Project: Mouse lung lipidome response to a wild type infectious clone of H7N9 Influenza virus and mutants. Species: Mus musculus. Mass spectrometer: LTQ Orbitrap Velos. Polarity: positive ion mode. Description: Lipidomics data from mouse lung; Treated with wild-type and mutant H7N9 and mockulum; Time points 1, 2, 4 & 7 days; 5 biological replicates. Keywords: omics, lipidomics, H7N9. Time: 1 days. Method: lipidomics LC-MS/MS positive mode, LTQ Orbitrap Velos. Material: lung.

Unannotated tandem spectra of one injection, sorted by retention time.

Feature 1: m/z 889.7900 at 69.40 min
• 549.6193 | 28
• 572.4426 | 22
• 573.5024 | 51
• 574.5393 | 68
• 575.5745 | 70
• 576.5271 | 101
• 577.5866 | 21
• 578.6367 | 40
• 589.5253 | 106
• 590.5200 | 206
• 591.5799 | 75
• 592.5401 | 150
• 601.5822 | 36
• 602.6528 | 75
• 615.7023 | 48
• 616.5332 | 120
• 617.5217 | 98
• 618.5582 | 238
• 829.8594 | 32
• 854.7240 | 234
• 872.7184 | 999

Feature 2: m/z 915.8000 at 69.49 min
• 573.6438 | 25
• 599.5994 | 27
• 600.5648 | 40
• 601.5245 | 83
• 602.5735 | 60
• 604.6405 | 51
• 615.5846 | 115
• 616.5948 | 148
• 617.5812 | 52
• 618.6517 | 140
• 633.6056 | 31
• 855.8900 | 124
• 856.8254 | 27
• 880.9010 | 137
• 897.7954 | 173
• 898.8068 | 999
• 915.8020 | 231

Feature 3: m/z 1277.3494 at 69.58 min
• 267.0451 | 79
• 281.0200 | 410
• 282.0021 | 123
• 283.0964 | 127
• 324.9359 | 86
• 325.9533 | 64
• 326.9858 | 188
• 340.9587 | 422
• 342.1221 | 93
• 342.9871 | 158
• 355.0674 | 999
• 356.0602 | 394
• 357.0087 | 306
• 369.1501 | 55
• 415.0404 | 64
• 416.1034 | 47
• 429.1437 | 970
• 430.0726 | 460
• 431.1264 | 345
• 503.0986 | 428
• 504.1123 | 319
• 505.1183 | 240
• 577.2310 | 73
• 579.2814 | 49
• 1023.1262 | 72
• 1244.6190 | 113
• 1245.3879 | 68
• 1261.3822 | 95

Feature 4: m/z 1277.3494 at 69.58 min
• 265.0815 | 74
• 267.0989 | 49
• 268.0157 | 22
• 281.0597 | 341
• 282.0666 | 160
• 295.1399 | 26
• 299.1042 | 29
• 325.0841 | 155
• 325.9799 | 54
• 327.0259 | 70
• 340.9973 | 315
• 342.0523 | 139
• 355.1055 | 999
• 356.0884 | 448
• 369.1969 | 84
• 415.0678 | 81
• 429.0951 | 859
• 430.1184 | 499
• 503.1176 | 521
• 504.2079 | 298
• 577.2834 | 75
• 578.1804 | 76
• 726.1484 | 27
• 1021.3207 | 32
• 1243.2633 | 39
• 1244.3228 | 143
• 1258.8712 | 29
• 1260.4587 | 108

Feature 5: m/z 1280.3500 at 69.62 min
• 267.0572 | 265
• 268.0501 | 128
• 269.0755 | 129
• 281.1093 | 500
• 282.2028 | 241
• 283.1094 | 327
• 327.0468 | 183
• 328.0818 | 137
• 341.0907 | 521
• 342.0937 | 256
• 343.1436 | 275
• 355.1583 | 999
• 356.1567 | 756
• 357.0851 | 733
• 358.1618 | 252
• 415.2318 | 139
• 417.1270 | 140
• 429.1645 | 738
• 430.2022 | 618
• 431.1466 | 831
• 432.1649 | 340
• 433.1308 | 147
• 503.1960 | 410
• 504.2242 | 321
• 505.1568 | 691
• 506.1698 | 295
• 579.0552 | 150
• 1246.5791 | 130

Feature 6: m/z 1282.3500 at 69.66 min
• 266.9899 | 136
• 281.1119 | 427
• 282.0844 | 293
• 283.0734 | 272
• 327.0011 | 162
• 341.0653 | 299
• 342.0937 | 270
• 343.0447 | 332
• 344.1172 | 267
• 355.1802 | 589
• 356.1432 | 392
• 357.1251 | 999
• 358.1902 | 279
• 359.0703 | 181
• 417.3862 | 133
• 429.1081 | 313
• 430.1665 | 645
• 431.1612 | 844
• 432.1034 | 559
• 433.1797 | 336
• 503.2763 | 234
• 504.2143 | 388
• 505.2191 | 634
• 506.2010 | 330
• 507.2125 | 311
• 1249.2913 | 227
• 1264.6198 | 144
• 1265.4204 | 164

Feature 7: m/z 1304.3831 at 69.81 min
• 267.1471 | 95
• 341.2068 | 58
• 394.3777 | 159
• 429.2314 | 224
• 728.7778 | 138
• 789.7850 | 133
• 810.6783 | 130
• 934.1558 | 81
• 997.6464 | 87
• 1003.7988 | 206
• 1006.9591 | 106
• 1028.1238 | 78
• 1039.2654 | 93
• 1119.3971 | 135
• 1163.1820 | 71
• 1204.8206 | 132
• 1214.2216 | 174
• 1230.4868 | 146
• 1244.0079 | 134
• 1251.3431 | 107
• 1256.1689 | 208
• 1258.2853 | 195
• 1260.1588 | 220
• 1264.4595 | 155
• 1267.9728 | 253
• 1286.1383 | 867
• 1287.1970 | 71
• 1304.3734 | 999

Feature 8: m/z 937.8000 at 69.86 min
• 299.2711 | 23
• 339.3102 | 32
• 589.6290 | 32
• 590.5946 | 42
• 601.6895 | 21
• 602.6945 | 30
• 603.6284 | 194
• 604.6274 | 352
• 615.5480 | 39
• 616.5719 | 90
• 635.6633 | 32
• 636.5907 | 42
• 637.5995 | 121
• 638.6124 | 257
• 639.7137 | 30
• 640.6672 | 55
• 651.7726 | 22
• 655.6608 | 24
• 664.7063 | 22
• 902.9507 | 54
• 920.1161 | 98
• 920.8829 | 999
• 921.7825 | 24

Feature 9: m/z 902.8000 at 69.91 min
• 573.5496 | 91
• 574.5575 | 49
• 577.5979 | 31
• 578.5653 | 33
• 579.5515 | 56
• 580.6567 | 37
• 597.5710 | 26
• 599.5952 | 68
• 600.7216 | 45
• 601.6273 | 124
• 602.6000 | 198
• 603.6173 | 253
• 604.6008 | 149
• 605.6140 | 172
• 606.6179 | 50
• 607.6985 | 33
• 619.6160 | 30
• 621.5863 | 138
• 623.5443 | 131
• 625.6278 | 74
• 627.5969 | 36
• 628.6150 | 69
• 629.6449 | 53
• 645.5472 | 152
• 646.5245 | 122
• 647.5433 | 109
• 867.9241 | 69
• 885.7876 | 999

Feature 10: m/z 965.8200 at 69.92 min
• 547.5273 | 76
• 592.7109 | 133
• 601.5208 | 166
• 602.8093 | 99
• 603.6833 | 301
• 604.5834 | 336
• 617.7445 | 172
• 618.6335 | 72
• 619.6807 | 154
• 620.5774 | 99
• 628.4270 | 131
• 630.6526 | 103
• 650.5083 | 97
• 664.6181 | 82
• 665.6629 | 149
• 666.6069 | 171
• 667.6155 | 111
• 682.5457 | 83
• 686.2701 | 80
• 709.7300 | 108
• 715.5400 | 88
• 894.2235 | 144
• 902.7577 | 120
• 929.8295 | 102
• 930.9452 | 294
• 937.9585 | 74
• 947.9458 | 999
• 948.9055 | 968

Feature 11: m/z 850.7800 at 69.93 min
• 549.6443 | 288
• 550.5992 | 814
• 551.5507 | 822
• 552.5339 | 77
• 553.5909 | 63
• 575.6318 | 190
• 576.6345 | 686
• 577.5943 | 999
• 578.5876 | 581
• 579.5507 | 668
• 603.5831 | 36
• 604.6030 | 182
• 605.5903 | 240
• 833.8013 | 372

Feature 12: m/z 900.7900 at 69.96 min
• 288.2587 | 21
• 313.2393 | 20
• 551.5129 | 24
• 552.5509 | 46
• 553.5385 | 41
• 575.5173 | 24
• 576.5298 | 55
• 577.5613 | 141
• 578.5728 | 330
• 579.5374 | 268
• 598.5341 | 26
• 599.5501 | 66
• 600.5548 | 101
• 601.5374 | 153
• 602.5897 | 61
• 603.5524 | 133
• 604.5591 | 63
• 605.5721 | 71
• 625.5923 | 39
• 626.5692 | 124
• 627.5347 | 162
• 865.7859 | 68
• 882.7848 | 93
• 883.7812 | 999
• 884.4636 | 27

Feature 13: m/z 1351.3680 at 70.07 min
• 147.0640 | 101
• 149.0450 | 934
• 167.0562 | 137
• 207.0339 | 97
• 221.0844 | 999
• 222.0854 | 180
• 225.0428 | 899
• 226.0436 | 93
• 239.0949 | 522
• 267.0002 | 128
• 281.0512 | 738
• 282.0514 | 150
• 285.0099 | 367
• 299.0620 | 839
• 300.0631 | 268
• 341.0178 | 534
• 342.0194 | 202
• 344.9748 | 177
• 355.0700 | 842
• 356.0713 | 316
• 359.0291 | 772
• 360.0294 | 230
• 400.9874 | 168
• 415.0370 | 315
• 416.0365 | 100
• 429.0883 | 95
• 1262.8455 | 100
• 1297.5499 | 201

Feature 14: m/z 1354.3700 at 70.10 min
• 282.9925 | 42
• 297.1552 | 174
• 340.9878 | 234
• 342.1451 | 337
• 343.2016 | 60
• 355.2062 | 232
• 356.1919 | 194
• 357.0617 | 131
• 357.9919 | 30
• 429.0454 | 146
• 430.1041 | 330
• 431.1823 | 999
• 503.8014 | 110
• 505.2198 | 314
• 506.2148 | 43
• 1321.4015 | 223
• 1335.9301 | 97

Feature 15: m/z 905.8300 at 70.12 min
• 577.6110 | 106
• 578.6626 | 108
• 599.5723 | 193
• 600.5946 | 260
• 601.5481 | 182
• 603.6593 | 93
• 604.5894 | 95
• 605.6364 | 118
• 606.6412 | 82
• 607.6780 | 62
• 608.5959 | 44
• 620.5205 | 67
• 621.5774 | 189
• 622.5731 | 347
• 623.5344 | 999
• 624.5791 | 76
• 625.6132 | 325
• 631.5758 | 48
• 632.5675 | 63
• 633.7407 | 41
• 647.5643 | 263
• 648.5302 | 551
• 649.6272 | 296
• 650.5906 | 60
• 651.6573 | 55
• 870.9026 | 37
• 887.9275 | 120
• 888.9362 | 225

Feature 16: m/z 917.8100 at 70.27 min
• 491.4480 | 29
• 520.4849 | 33
• 575.6752 | 40
• 576.6268 | 30
• 578.6553 | 39
• 590.6696 | 39
• 592.6163 | 26
• 599.5399 | 32
• 600.6982 | 68
• 601.6693 | 183
• 602.6009 | 185
• 603.6233 | 112
• 604.6162 | 174
• 615.5039 | 25
• 617.6385 | 485
• 618.5438 | 999
• 619.6761 | 163
• 620.6123 | 253
• 672.5447 | 28
• 758.6895 | 35
• 800.9231 | 23
• 857.9161 | 42
• 858.8964 | 47
• 865.0430 | 27
• 873.0638 | 51
• 882.9298 | 458
• 899.8647 | 168
• 900.8611 | 816

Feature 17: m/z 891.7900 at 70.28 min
• 493.4499 | 24
• 574.6080 | 31
• 575.6210 | 106
• 576.5995 | 328
• 577.5528 | 118
• 578.6374 | 199
• 589.6539 | 24
• 590.6310 | 20
• 591.4984 | 359
• 592.5334 | 699
• 593.5723 | 116
• 594.6545 | 177
• 600.5403 | 41
• 603.5920 | 42
• 604.6147 | 34
• 617.5453 | 373
• 618.6068 | 999
• 619.5497 | 117
• 620.6271 | 202
• 635.5752 | 31
• 732.6965 | 28
• 856.7783 | 503
• 857.7855 | 20
• 873.7106 | 70
• 874.7745 | 864
• 875.8688 | 29

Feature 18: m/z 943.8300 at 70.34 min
• 348.3853 | 101
• 575.4720 | 75
• 576.7399 | 161
• 577.5204 | 95
• 578.6235 | 171
• 601.6740 | 231
• 602.7067 | 271
• 603.7487 | 117
• 604.6804 | 206
• 615.5588 | 156
• 616.6035 | 97
• 617.6510 | 93
• 618.5720 | 109
• 645.5936 | 90
• 661.6999 | 157
• 687.6990 | 330
• 813.9242 | 70
• 853.8086 | 82
• 866.9052 | 74
• 880.1399 | 99
• 883.9974 | 78
• 884.8585 | 204
• 897.8892 | 74
• 898.8834 | 135
• 907.8326 | 120
• 908.9354 | 81
• 925.9377 | 999
• 926.8490 | 261

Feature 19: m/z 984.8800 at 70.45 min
• 577.5892 | 74
• 578.6047 | 55
• 602.5339 | 174
• 603.6370 | 46
• 604.7499 | 176
• 605.7747 | 88
• 615.7678 | 60
• 631.9061 | 63
• 636.2629 | 84
• 687.7377 | 98
• 701.8536 | 64
• 702.6841 | 124
• 842.2236 | 49
• 881.6436 | 49
• 903.8811 | 49
• 910.2823 | 53
• 911.7483 | 58
• 923.6152 | 54
• 924.9952 | 124
• 925.9999 | 69
• 940.1788 | 73
• 941.0823 | 83
• 943.0311 | 78
• 949.0518 | 124
• 949.8489 | 58
• 953.2186 | 48
• 966.9805 | 999
• 968.0645 | 170

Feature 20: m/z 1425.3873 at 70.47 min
• 295.1613 | 136
• 326.9789 | 111
• 341.1108 | 112
• 342.3552 | 195
• 343.3209 | 50
• 355.0936 | 208
• 356.1124 | 161
• 357.0551 | 69
• 429.0417 | 999
• 430.3596 | 101
• 431.1277 | 127
• 503.0895 | 119
• 504.0978 | 124
• 577.9197 | 30
• 1020.2301 | 215
• 1180.2327 | 165
• 1409.5515 | 143

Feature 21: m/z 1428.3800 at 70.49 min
• 327.0324 | 189
• 329.0663 | 50
• 340.9797 | 241
• 343.2524 | 133
• 345.0277 | 210
• 355.0994 | 871
• 356.0928 | 404
• 357.0030 | 838
• 370.2460 | 77
• 429.0746 | 289
• 430.2273 | 569
• 431.1400 | 999
• 432.0743 | 377
• 503.2143 | 731
• 504.0865 | 897
• 505.0692 | 259
• 506.1903 | 90
• 725.2467 | 85
• 800.2872 | 217
• 1246.2625 | 70
• 1247.3839 | 189
• 1410.4320 | 223

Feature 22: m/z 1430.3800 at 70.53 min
• 327.1177 | 135
• 328.0034 | 147
• 341.1623 | 478
• 343.0160 | 285
• 344.0930 | 489
• 355.0576 | 240
• 356.1587 | 580
• 417.0417 | 238
• 429.1422 | 263
• 430.0551 | 999
• 431.1686 | 257
• 433.1662 | 135
• 434.1506 | 171
• 505.4636 | 694
• 1156.4878 | 377
• 1395.1199 | 215

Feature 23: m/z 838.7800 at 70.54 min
• 524.5289 | 23
• 525.5502 | 21
• 536.4901 | 33
• 537.5314 | 159
• 538.5275 | 410
• 539.5404 | 369
• 549.5035 | 52
• 550.5215 | 170
• 551.5193 | 209
• 552.5419 | 193
• 553.5602 | 182
• 563.5638 | 261
• 564.5566 | 914
• 565.5421 | 999
• 566.5435 | 89
• 567.5363 | 83
• 577.5562 | 93
• 578.5624 | 437
• 579.5764 | 519
• 591.5875 | 26
• 592.5862 | 77
• 593.5742 | 129
• 778.7487 | 40
• 779.6368 | 53
• 820.7684 | 37
• 821.7961 | 198

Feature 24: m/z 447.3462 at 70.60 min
• 85.0971 | 155
• 141.0606 | 660
• 148.9608 | 49
• 289.0690 | 999
• 307.1211 | 296
• 431.0460 | 47

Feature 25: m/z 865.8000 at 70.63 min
• 261.1491 | 110
• 525.4846 | 279
• 527.5054 | 288
• 543.5293 | 129
• 545.4945 | 118
• 553.5471 | 240
• 563.5522 | 179
• 564.5348 | 547
• 565.5363 | 999
• 566.5439 | 759
• 567.5286 | 240
• 568.5314 | 172
• 571.5809 | 149
• 576.5354 | 163
• 577.5282 | 427
• 578.5468 | 554
• 579.5464 | 583
• 580.5571 | 495
• 590.5745 | 419
• 591.5580 | 821
• 592.5518 | 802
• 593.5516 | 205
• 594.6552 | 122
• 605.5790 | 232
• 606.5630 | 198
• 847.7841 | 160
• 848.8110 | 542
• 865.8048 | 710

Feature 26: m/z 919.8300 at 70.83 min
• 369.2564 | 18
• 560.6239 | 19
• 563.7933 | 19
• 577.5973 | 19
• 578.6538 | 79
• 582.6644 | 15
• 592.5869 | 21
• 601.6456 | 28
• 603.6152 | 67
• 604.6312 | 99
• 606.9603 | 16
• 617.6857 | 40
• 618.7169 | 48
• 619.6405 | 87
• 620.5612 | 195
• 621.7451 | 24
• 623.5944 | 86
• 635.6608 | 24
• 637.6390 | 94
• 639.6255 | 52
• 658.0878 | 24
• 663.6661 | 20
• 828.1260 | 18
• 873.7019 | 22
• 884.9019 | 25
• 901.8724 | 108
• 902.8718 | 122
• 919.8170 | 999

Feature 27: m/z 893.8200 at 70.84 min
• 552.5591 | 36
• 553.4938 | 40
• 575.5820 | 36
• 576.5261 | 59
• 577.6071 | 293
• 578.5604 | 478
• 591.7264 | 77
• 592.5895 | 84
• 593.5806 | 308
• 594.5870 | 632
• 595.7581 | 38
• 596.7024 | 41
• 601.6488 | 43
• 602.6599 | 71
• 611.6580 | 116
• 613.6141 | 90
• 619.5760 | 282
• 620.6001 | 949
• 621.5828 | 44
• 622.5330 | 32
• 623.6348 | 34
• 625.5984 | 31
• 637.6014 | 65
• 833.7988 | 46
• 858.8811 | 211
• 875.7604 | 150
• 876.7815 | 171
• 893.8285 | 999

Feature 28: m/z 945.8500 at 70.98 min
• 577.7572 | 641
• 578.6644 | 671
• 603.7299 | 416
• 604.6505 | 728
• 605.5790 | 200
• 606.7429 | 137
• 616.4196 | 181
• 617.6516 | 410
• 618.6447 | 323
• 630.8461 | 175
• 646.8587 | 145
• 662.6807 | 155
• 663.6311 | 471
• 671.6516 | 168
• 681.6542 | 172
• 689.7041 | 628
• 801.8732 | 130
• 803.7035 | 248
• 868.1898 | 195
• 883.1267 | 129
• 886.0256 | 170
• 886.7971 | 267
• 900.8293 | 565
• 901.8397 | 134
• 903.9890 | 439
• 910.9750 | 397
• 927.8579 | 999
• 928.9825 | 423

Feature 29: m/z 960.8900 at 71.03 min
• 517.7378 | 57
• 575.5207 | 56
• 579.6495 | 149
• 601.5636 | 130
• 603.7354 | 162
• 604.6226 | 91
• 605.5573 | 62
• 615.5729 | 103
• 617.5522 | 193
• 619.6672 | 115
• 633.5590 | 334
• 641.3477 | 58
• 643.8701 | 54
• 645.6152 | 112
• 661.5851 | 129
• 664.8279 | 62
• 678.6282 | 93
• 705.5223 | 83
• 772.5618 | 70
• 806.8473 | 55
• 886.8959 | 100
• 900.8605 | 153
• 909.9955 | 70
• 915.8561 | 184
• 925.8151 | 390
• 928.8158 | 69
• 942.7723 | 532
• 943.8080 | 999

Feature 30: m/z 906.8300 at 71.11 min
• 601.5780 | 24
• 602.6404 | 70
• 603.6200 | 269
• 604.5981 | 532
• 605.6143 | 851
• 606.6298 | 999
• 607.6058 | 734
• 608.6509 | 178
• 609.6617 | 146
• 623.6371 | 81
• 625.5846 | 303
• 627.5820 | 44
• 631.7368 | 21
• 632.6194 | 35
• 633.7119 | 48
• 871.9371 | 54
• 888.9379 | 34
• 889.8735 | 564

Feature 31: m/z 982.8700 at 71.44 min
• 604.5568 | 33
• 605.5901 | 33
• 631.5854 | 29
• 632.6096 | 46
• 633.6307 | 52
• 654.6246 | 35
• 655.6598 | 51
• 659.7198 | 22
• 680.6709 | 32
• 681.6112 | 86
• 682.6281 | 97
• 683.6212 | 142
• 684.6864 | 25
• 685.7260 | 36
• 708.6691 | 28
• 709.7241 | 32
• 947.9650 | 50
• 965.2880 | 121
• 965.9032 | 999
• 966.9125 | 26

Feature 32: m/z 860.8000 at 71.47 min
• 537.7478 | 41
• 538.5979 | 83
• 539.6077 | 55
• 561.5554 | 405
• 562.4171 | 24
• 563.5950 | 428
• 575.6644 | 135
• 576.6257 | 20
• 577.5841 | 99
• 578.6259 | 176
• 587.6815 | 426
• 589.6045 | 126
• 601.5999 | 98
• 602.6699 | 74
• 603.6475 | 207
• 604.6526 | 166
• 800.8464 | 24
• 825.9506 | 44
• 842.8065 | 125
• 843.9209 | 999

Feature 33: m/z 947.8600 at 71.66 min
• 339.4153 | 239
• 350.2242 | 231
• 568.4695 | 122
• 580.6216 | 132
• 591.5682 | 188
• 599.4648 | 121
• 603.6290 | 259
• 604.7157 | 813
• 605.7400 | 358
• 606.5841 | 479
• 618.6259 | 346
• 619.5387 | 416
• 620.6000 | 850
• 630.7324 | 177
• 631.6682 | 284
• 632.6459 | 361
• 647.7206 | 642
• 648.6031 | 999
• 649.4908 | 204
• 663.6919 | 199
• 674.5542 | 122
• 690.7257 | 156
• 887.8254 | 144
• 888.8301 | 137
• 902.7389 | 218
• 912.9930 | 621
• 929.9336 | 766
• 930.9857 | 557

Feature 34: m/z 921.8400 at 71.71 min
• 365.1363 | 73
• 479.4324 | 141
• 481.5392 | 47
• 495.5988 | 46
• 552.8412 | 50
• 555.5157 | 163
• 571.5823 | 66
• 575.5802 | 146
• 577.5514 | 118
• 583.8793 | 77
• 593.5873 | 81
• 602.8452 | 86
• 603.6498 | 54
• 605.5751 | 235
• 606.6996 | 446
• 619.5676 | 168
• 620.5439 | 999
• 621.6698 | 269
• 622.6609 | 366
• 648.4290 | 78
• 788.7834 | 48
• 804.6938 | 56
• 844.5361 | 69
• 875.8175 | 79
• 877.0522 | 75
• 886.9822 | 333
• 903.9969 | 337
• 905.0000 | 470

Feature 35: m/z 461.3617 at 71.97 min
• 99.0699 | 334
• 113.1290 | 65
• 141.0746 | 675
• 148.9518 | 107
• 155.0800 | 558
• 166.9409 | 28
• 289.1022 | 999
• 303.1423 | 777
• 303.9640 | 20
• 307.1761 | 378
• 321.2043 | 320
• 405.3672 | 23
• 425.4738 | 22
• 443.3608 | 136
• 444.3557 | 26

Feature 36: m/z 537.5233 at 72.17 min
• 111.1435 | 27
• 113.0744 | 64
• 123.1454 | 62
• 127.0859 | 79
• 137.1412 | 30
• 141.1873 | 161
• 151.1520 | 41
• 155.1637 | 123
• 169.1345 | 137
• 183.1801 | 71
• 193.2190 | 25
• 195.0593 | 23
• 239.1673 | 80
• 257.3246 | 39
• 281.1385 | 578
• 282.1292 | 125
• 297.3314 | 283
• 299.3222 | 32
• 477.4594 | 72
• 479.2626 | 51
• 491.5693 | 24
• 501.3902 | 24
• 502.8841 | 23
• 504.1933 | 338
• 505.3611 | 46
• 519.5383 | 353
• 520.1733 | 999
• 521.2197 | 107

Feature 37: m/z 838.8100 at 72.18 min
• 184.0570 | 25
• 433.4111 | 24
• 523.5815 | 50
• 537.6167 | 298
• 538.5692 | 390
• 539.6257 | 404
• 551.5436 | 163
• 552.5955 | 27
• 553.5342 | 38
• 563.5576 | 115
• 564.5874 | 470
• 565.5712 | 999
• 578.6351 | 68
• 579.5459 | 118
• 593.7388 | 44
• 651.8273 | 26
• 653.6811 | 165
• 655.6495 | 37
• 761.6345 | 61
• 778.6710 | 57
• 779.6984 | 375
• 780.6482 | 95
• 791.6396 | 140
• 820.3335 | 98
• 821.6525 | 689

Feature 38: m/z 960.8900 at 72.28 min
• 575.6686 | 21
• 576.5654 | 92
• 577.6558 | 92
• 578.6245 | 88
• 579.6918 | 79
• 603.6247 | 111
• 604.6168 | 367
• 605.6021 | 323
• 606.6859 | 29
• 631.6501 | 120
• 632.6403 | 345
• 633.6445 | 391
• 634.7737 | 23
• 658.7209 | 71
• 659.6680 | 284
• 660.6892 | 769
• 661.6708 | 985
• 662.6005 | 63
• 663.6564 | 49
• 685.7665 | 24
• 686.7178 | 155
• 687.7150 | 199
• 688.6725 | 42
• 689.7060 | 56
• 925.9391 | 127
• 943.0488 | 39
• 943.9310 | 999
• 944.7439 | 21

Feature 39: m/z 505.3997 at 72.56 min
• 221.1185 | 56
• 281.0688 | 128
• 282.0865 | 71
• 283.1354 | 80
• 343.0566 | 47
• 347.3486 | 45
• 365.3033 | 56
• 371.1688 | 67
• 405.4758 | 52
• 416.7393 | 87
• 417.4185 | 82
• 421.4901 | 62
• 424.3003 | 52
• 429.4915 | 81
• 433.4269 | 45
• 445.2476 | 166
• 447.4427 | 160
• 448.3994 | 66
• 449.2870 | 64
• 459.4998 | 48
• 460.3074 | 159
• 461.3703 | 54
• 469.5548 | 127
• 486.4897 | 85
• 487.4414 | 999
• 488.4052 | 235
• 489.1406 | 49
• 496.9896 | 70

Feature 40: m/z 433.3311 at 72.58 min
• 85.1201 | 300
• 99.0840 | 117
• 127.0721 | 554
• 141.0926 | 618
• 148.9365 | 172
• 167.0255 | 22
• 208.8971 | 22
• 210.9908 | 40
• 275.1216 | 847
• 289.1018 | 999
• 293.1223 | 306
• 307.1638 | 195
• 319.0604 | 37
• 320.9137 | 280
• 322.8927 | 189
• 375.3066 | 22
• 414.4264 | 28
• 415.3335 | 164
• 416.3755 | 63

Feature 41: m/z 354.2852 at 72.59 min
• 103.0768 | 999
• 175.0921 | 678
• 337.2570 | 301

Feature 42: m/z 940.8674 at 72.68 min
• 250.0634 | 35
• 264.2922 | 43
• 367.0864 | 35
• 547.6150 | 37
• 561.7021 | 48
• 600.6719 | 109
• 628.6993 | 126
• 641.5974 | 46
• 656.6818 | 88
• 657.5325 | 54
• 658.6539 | 54
• 684.6721 | 49
• 685.6006 | 112
• 794.8466 | 54
• 852.8241 | 68
• 855.6521 | 35
• 880.8540 | 210
• 881.6072 | 37
• 882.8385 | 47
• 886.9496 | 42
• 896.0614 | 41
• 904.8750 | 70
• 905.8113 | 52
• 907.4369 | 44
• 908.8818 | 50
• 922.8730 | 999
• 923.9723 | 430
• 932.3060 | 39

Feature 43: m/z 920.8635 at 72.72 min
• 95.0851 | 348
• 101.0862 | 228
• 104.9639 | 219
• 123.1183 | 254
• 138.1677 | 190
• 184.0736 | 999
• 198.7682 | 209
• 365.0610 | 214
• 450.9146 | 212
• 545.4263 | 235
• 578.5153 | 270
• 590.1420 | 214
• 592.5850 | 235
• 606.5497 | 374
• 617.8921 | 250
• 619.5632 | 293
• 620.5644 | 562
• 621.5766 | 361
• 622.5803 | 749
• 761.4395 | 239

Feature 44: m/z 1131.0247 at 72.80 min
• 355.0311 | 37
• 356.0560 | 25
• 429.2232 | 27
• 430.0690 | 24
• 431.0941 | 22
• 549.4814 | 76
• 551.6375 | 85
• 575.5269 | 354
• 577.5386 | 674
• 579.6796 | 22
• 601.5806 | 154
• 603.5406 | 356
• 605.5343 | 53
• 829.9006 | 116
• 831.8069 | 532
• 833.8805 | 45
• 857.8143 | 999
• 859.8562 | 96
• 874.7606 | 39
• 1112.1888 | 43
• 1113.1345 | 90
• 1114.1516 | 107

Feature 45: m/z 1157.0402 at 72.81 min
• 573.6825 | 40
• 575.5656 | 191
• 577.5856 | 453
• 601.5736 | 480
• 603.5781 | 749
• 605.6559 | 76
• 839.9501 | 28
• 855.8645 | 188
• 856.8801 | 21
• 857.8577 | 999
• 858.9326 | 24
• 859.9023 | 115
• 865.8748 | 42
• 883.8716 | 585
• 885.9784 | 88
• 1121.4783 | 20
• 1122.2587 | 27
• 1138.2135 | 41
• 1139.2090 | 97
• 1140.0895 | 102

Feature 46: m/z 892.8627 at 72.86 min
• 537.5859 | 48
• 547.6149 | 55
• 563.5793 | 255
• 564.6580 | 44
• 565.5983 | 515
• 577.5953 | 613
• 579.6155 | 139
• 591.5735 | 999
• 592.5563 | 337
• 593.5974 | 936
• 594.5704 | 69
• 595.6853 | 62
• 604.7393 | 75
• 605.5699 | 578
• 607.6073 | 101
• 610.6639 | 158
• 612.6102 | 93
• 618.6392 | 97
• 619.5901 | 732
• 620.4883 | 51
• 621.6559 | 78
• 832.8506 | 141
• 833.6592 | 250
• 834.6577 | 59
• 847.7789 | 109
• 857.9025 | 130
• 874.8060 | 383
• 875.8007 | 493

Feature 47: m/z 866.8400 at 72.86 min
• 100.1123 | 121
• 118.0916 | 47
• 123.9878 | 55
• 146.9811 | 78
• 175.8519 | 54
• 176.9369 | 58
• 184.0732 | 999
• 251.3064 | 56
• 255.0295 | 56
• 255.9959 | 51
• 262.2529 | 531
• 264.2676 | 254
• 323.2357 | 66
• 373.8193 | 54
• 394.0188 | 65
• 446.0668 | 52
• 552.1165 | 58
• 593.5482 | 104
• 725.1545 | 55
• 750.7554 | 58
• 787.8279 | 51
• 812.3414 | 53

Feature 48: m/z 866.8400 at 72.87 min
• 184.0956 | 109
• 262.2384 | 169
• 264.1361 | 112
• 537.6323 | 129
• 551.6329 | 279
• 565.5553 | 646
• 566.5565 | 110
• 567.6479 | 231
• 579.6997 | 373
• 584.6069 | 109
• 591.6428 | 99
• 592.6375 | 153
• 593.5977 | 948
• 607.6215 | 103
• 610.6985 | 705
• 612.7749 | 196
• 620.6249 | 105
• 621.6577 | 115
• 683.6099 | 97
• 731.7717 | 143
• 806.3109 | 127
• 806.9160 | 211
• 807.7682 | 743
• 808.8284 | 111
• 831.8610 | 136
• 848.8269 | 999
• 849.8512 | 446
• 851.0088 | 82

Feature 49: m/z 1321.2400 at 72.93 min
• 923.8907 | 75
• 927.4479 | 63
• 938.4714 | 68
• 945.0471 | 142
• 992.4142 | 83
• 1063.1320 | 102
• 1064.9717 | 112
• 1067.7649 | 77
• 1069.8016 | 139
• 1071.2188 | 141
• 1079.1080 | 76
• 1102.8220 | 44
• 1132.9979 | 46
• 1168.0261 | 48
• 1178.9929 | 65
• 1191.2186 | 77
• 1233.3644 | 93
• 1247.5094 | 124
• 1258.2312 | 123
• 1259.5884 | 104
• 1260.5756 | 226
• 1261.2947 | 163
• 1263.2972 | 175
• 1274.9900 | 50
• 1277.4078 | 118
• 1285.3041 | 248
• 1291.6927 | 138
• 1303.4403 | 999

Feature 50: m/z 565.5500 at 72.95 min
• 127.1413 | 60
• 141.1556 | 104
• 155.1522 | 87
• 169.1234 | 147
• 183.1790 | 79
• 197.2151 | 45
• 239.2634 | 97
• 263.3228 | 125
• 267.2501 | 71
• 281.2084 | 418
• 297.2852 | 90
• 299.3130 | 71
• 309.3379 | 337
• 371.1104 | 118
• 435.3644 | 71
• 453.3452 | 70
• 466.3527 | 57
• 476.7929 | 56
• 477.4746 | 69
• 505.5235 | 131
• 507.5146 | 175
• 519.5867 | 125
• 520.4609 | 65
• 521.3333 | 50
• 523.5883 | 47
• 529.5067 | 104
• 547.4989 | 999
• 548.5366 | 368

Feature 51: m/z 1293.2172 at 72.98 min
• 656.7235 | 83
• 691.5594 | 77
• 713.7593 | 98
• 828.8533 | 119
• 841.0742 | 68
• 875.7329 | 71
• 1039.9001 | 81
• 1041.9451 | 356
• 1057.8986 | 67
• 1062.3156 | 66
• 1082.0398 | 129
• 1083.9521 | 186
• 1099.2705 | 78
• 1105.8333 | 78
• 1109.8622 | 71
• 1151.9935 | 107
• 1165.3971 | 120
• 1176.1628 | 93
• 1205.3398 | 73
• 1224.0797 | 84
• 1233.4312 | 364
• 1235.3599 | 215
• 1236.1903 | 130
• 1247.8275 | 81
• 1256.0887 | 130
• 1274.2467 | 72
• 1275.4557 | 999
• 1276.3855 | 109
